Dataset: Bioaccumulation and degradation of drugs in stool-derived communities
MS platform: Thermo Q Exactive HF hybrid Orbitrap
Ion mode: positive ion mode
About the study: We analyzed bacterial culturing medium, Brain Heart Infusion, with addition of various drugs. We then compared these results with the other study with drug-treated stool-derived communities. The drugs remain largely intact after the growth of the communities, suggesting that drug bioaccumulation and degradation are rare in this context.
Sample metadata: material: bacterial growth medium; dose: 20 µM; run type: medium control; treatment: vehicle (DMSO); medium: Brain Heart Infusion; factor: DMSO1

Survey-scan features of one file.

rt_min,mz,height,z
1.93,62.787,8.4e5,-
1.93,114.055,7.2e5,-
1.93,406.198,6.6e5,-
1.93,144.102,5.9e5,-
1.93,322.187,5.0e5,-
1.93,103.055,4.4e5,-
1.93,339.166,4.4e5,-
1.93,701.387,4.3e5,-
1.93,449.201,4.2e5,-
1.93,152.082,4.0e5,-
1.94,125.071,4.6e6,1
1.94,473.276,4.2e6,1
1.94,138.091,4.0e6,1
1.94,222.171,4.0e6,1
1.94,203.103,3.4e6,1
1.94,544.241,2.4e6,1
1.94,205.064,2.1e6,-
1.94,295.129,1.2e6,-
1.94,366.202,9.1e5,-
1.94,122.068,9.0e5,-
1.94,604.334,7.5e5,1
1.94,573.304,6.4e5,-
1.94,146.129,6.1e5,-
1.94,245.129,5.5e5,-
1.94,141.066,5.4e5,-
1.94,275.160,5.2e5,-
1.94,116.107,5.0e5,-
1.94,259.144,4.5e5,-
1.94,374.183,4.4e5,-
1.94,358.198,4.4e5,-
1.94,228.135,4.1e5,-
1.94,216.123,3.9e5,-
1.94,257.150,3.8e5,-
1.94,248.161,3.5e5,-
1.94,225.085,3.4e5,-
1.95,303.170,2.5e6,1
1.95,475.293,1.4e6,1
1.95,221.103,1.4e6,-
1.95,194.129,8.8e5,-
1.95,115.087,6.9e5,-
